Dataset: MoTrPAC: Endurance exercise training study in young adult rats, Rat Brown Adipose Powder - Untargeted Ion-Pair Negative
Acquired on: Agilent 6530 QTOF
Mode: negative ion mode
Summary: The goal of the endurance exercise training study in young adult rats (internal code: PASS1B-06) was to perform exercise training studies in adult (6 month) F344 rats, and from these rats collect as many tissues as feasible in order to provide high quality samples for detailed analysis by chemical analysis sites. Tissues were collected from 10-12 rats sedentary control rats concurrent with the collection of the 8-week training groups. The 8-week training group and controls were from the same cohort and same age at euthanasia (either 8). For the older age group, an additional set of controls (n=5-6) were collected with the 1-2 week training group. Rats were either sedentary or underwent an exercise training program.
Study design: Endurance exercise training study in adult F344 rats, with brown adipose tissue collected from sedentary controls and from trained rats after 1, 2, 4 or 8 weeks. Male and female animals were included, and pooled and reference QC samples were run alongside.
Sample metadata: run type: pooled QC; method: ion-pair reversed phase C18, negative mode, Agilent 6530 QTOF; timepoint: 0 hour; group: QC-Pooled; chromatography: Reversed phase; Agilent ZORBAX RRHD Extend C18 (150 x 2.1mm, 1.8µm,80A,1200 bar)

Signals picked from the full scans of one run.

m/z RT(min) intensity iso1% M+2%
487.972 9.73 3.6e3 - -
166.976 9.73 3.4e3 - -
700.081 9.73 2.1e3 - -
411.997 9.74 4.3e3 - -
628.011 9.74 3.2e3 - -
424.977 9.74 3.1e3 - -
806.999 9.74 2.5e3 - -
588.989 9.74 2.4e3 - -
782.013 9.74 2.0e3 - -
96.970 9.74 2.0e3 - -
380.023 9.74 2.0e3 - -
599.995 9.76 8.6e3 - -
184.986 9.76 6.2e3 - -
659.113 9.76 5.9e3 27 -
470.002 9.76 4.8e3 24 -
59.015 9.76 4.4e3 - -
535.989 9.76 4.0e3 - -
660.999 9.76 3.8e3 - -
621.978 9.76 3.5e3 - -
857.999 9.76 3.3e3 - -
627.087 9.76 2.3e3 29 -
161.914 9.76 2.1e3 - -
394.992 9.78 9.1e3 - -
587.171 9.78 7.5e3 - -
79.958 9.78 5.2e3 - -
633.956 9.78 4.3e3 - -
961.051 9.78 3.9e3 - -
928.063 9.78 3.8e3 - -
588.076 9.78 3.7e3 - -
827.046 9.78 3.1e3 - -
1185.091 9.78 2.7e3 53 -
351.976 9.78 2.5e3 - -
369.276 9.78 2.1e3 37 -
620.021 9.79 9.9e3 - -
1059.012 9.79 4.7e3 - -
293.960 9.79 4.7e3 - -
764.051 9.79 3.0e3 - -
808.137 9.79 2.5e3 - -
1037.035 9.81 7.2e3 40 -
315.942 9.81 6.0e3 - -
539.985 9.81 3.8e3 - -
862.019 9.81 3.7e3 43 -
1156.985 9.81 3.3e3 - -
435.891 9.81 2.8e3 - -
1057.952 9.83 8.6e3 - -
959.985 9.83 7.9e3 26 24
216.910 9.83 4.6e3 - -
1059.954 9.83 2.3e3 - -
670.048 9.84 4.1e3 22 -
341.048 9.84 3.9e3 - -
336.859 9.84 3.3e3 - -
456.808 9.84 2.5e3 - -
88.989 9.84 2.2e3 - -
556.905 9.86 2.3e3 - -
762.084 9.86 1.9e3 - -
664.117 9.88 9.0e3 33 -
436.956 9.88 5.1e3 - -
458.938 9.88 3.6e3 - -
1082.063 9.88 2.0e3 - -
776.065 9.88 2.0e3 - -
696.141 9.88 2.0e3 40 -
545.971 9.89 9.9e3 - -
194.928 9.89 7.4e3 - -
885.968 9.89 5.6e3 - -
678.987 9.89 4.2e3 - -
461.046 9.89 3.4e3 22 -
567.953 9.89 2.4e3 - -
863.985 9.89 2.2e3 - -
700.966 9.89 2.1e3 - -
973.001 9.91 8.2e3 31 -
951.018 9.91 5.7e3 - -
1105.126 9.91 4.2e3 39 -
540.054 9.91 3.0e3 - -
1169.095 9.91 2.9e3 43 22
994.982 9.91 2.9e3 31 -
1127.999 9.91 2.8e3 48 -
360.972 9.91 2.7e3 - -
1106.015 9.91 2.2e3 - -
736.009 9.91 1.9e3 - -
639.030 9.91 1.9e3 - -
772.038 9.93 9.6e3 - -
700.036 9.93 5.0e3 31 -
535.054 9.93 4.0e3 - -
345.010 9.93 3.6e3 - -
538.001 9.93 3.2e3 40 -
809.983 9.93 2.8e3 - -
773.075 9.93 2.5e3 - -
394.004 9.93 2.5e3 - -
967.081 9.93 2.3e3 34 -
612.014 9.93 2.2e3 - -
787.113 9.93 1.9e3 - -
905.963 9.94 4.9e3 40 -
777.084 9.94 3.9e3 - -
890.052 9.94 3.6e3 - -
440.041 9.94 3.2e3 - -
468.033 9.94 3.1e3 - -
1021.092 9.94 2.9e3 44 -
867.074 9.94 2.4e3 - -
908.972 9.94 2.0e3 - -
886.098 9.96 7.0e3 36 11
891.003 9.96 4.1e3 40 -
796.032 9.96 3.5e3 - -
689.012 9.96 3.0e3 - -
261.979 9.96 2.1e3 - -
978.935 9.96 1.9e3 75 -
532.982 9.98 6.6e3 17 -
901.815 9.98 5.7e3 21 -
530.008 9.98 3.6e3 - -
980.935 9.98 2.7e3 55 -
918.997 9.98 2.5e3 45 -
522.065 9.98 2.4e3 - -
526.965 9.98 2.4e3 - -
859.076 9.98 2.3e3 41 -
551.902 9.98 2.3e3 - -
912.983 9.98 2.2e3 31 -
1092.098 9.98 2.2e3 46 -
1038.174 9.98 2.0e3 33 -
977.933 9.98 1.9e3 - -
353.006 9.99 7.6e3 11 -
802.016 9.99 3.8e3 25 -
553.902 9.99 2.7e3 - -
983.176 9.99 2.6e3 46 -
791.100 9.99 2.1e3 - -
665.069 10.01 5.3e3 27 -
662.014 10.01 4.0e3 26 -
673.970 10.01 2.6e3 - -
670.962 10.01 2.1e3 - -
640.032 10.03 8.9e3 30 -
405.029 10.03 6.5e3 24 -
405.073 10.03 4.4e3 - -
459.121 10.03 4.2e3 21 -
470.103 10.03 2.8e3 38 -
435.959 10.04 2.4e3 - -
275.999 10.04 2.3e3 - -
805.146 10.04 2.2e3 - -
806.148 10.04 2.2e3 - -
1111.168 10.06 2.9e3 67 -
603.966 10.06 2.5e3 18 -
1089.187 10.08 5.1e3 42 27
840.101 10.08 3.7e3 32 30
706.120 10.08 2.2e3 - -
916.212 10.11 2.9e3 53 -
493.107 10.11 2.9e3 - -
612.147 10.13 2.1e3 56 -
782.062 10.14 9.5e3 29 26
804.042 10.14 2.0e3 - -
812.069 10.16 1.9e3 - -
611.145 10.18 5.0e3 - -
942.246 10.19 9.3e3 46 19
338.989 10.19 8.1e3 - -
644.146 10.19 5.1e3 26 -
790.074 10.19 3.2e3 43 20
1086.100 10.19 2.0e3 43 -
455.097 10.21 6.9e3 27 -
799.020 10.21 3.2e3 27 27
360.970 10.21 2.5e3 - -
964.228 10.21 2.4e3 44 -
336.032 10.21 2.0e3 - -
124.984 10.23 4.1e3 - -
467.181 10.23 3.0e3 - -
890.185 10.23 2.4e3 50 -
326.193 10.24 2.6e3 - -
473.030 10.26 7.0e3 22 -
772.159 10.26 3.6e3 38 -
825.093 10.26 3.4e3 - -
798.171 10.26 2.2e3 38 -
495.012 10.26 2.0e3 - -
448.004 10.28 7.1e3 22 -
853.058 10.28 6.1e3 32 -
437.046 10.28 3.0e3 - -
875.038 10.28 2.8e3 - -
617.959 10.28 2.6e3 - -
1009.148 10.29 3.1e3 52 33
1031.128 10.29 2.5e3 - -
604.100 10.31 7.7e3 25 -
422.087 10.31 4.3e3 25 -
346.056 10.31 3.2e3 - -
626.083 10.31 2.3e3 29 -
729.171 10.33 5.5e3 33 -
521.000 10.34 2.6e3 - -
525.097 10.34 2.3e3 - -
1028.161 10.34 2.1e3 48 -
225.926 10.34 2.1e3 - -
778.080 10.36 6.3e3 38 26
564.039 10.36 6.0e3 18 -
683.165 10.36 1.9e3 - -
721.094 10.38 5.8e3 - -
722.098 10.38 5.5e3 74 -
1051.947 10.38 3.9e3 - -
669.151 10.38 3.1e3 35 -
947.156 10.38 2.2e3 - -
689.123 10.39 1.0e4 32 26
345.134 10.39 7.0e3 - -
711.104 10.39 4.5e3 72 -
724.110 10.39 3.4e3 54 23
875.145 10.39 2.9e3 61 -
661.122 10.41 3.5e3 - -
801.109 10.41 2.5e3 53 -
788.098 10.43 5.9e3 38 -
285.073 10.43 5.4e3 15 -
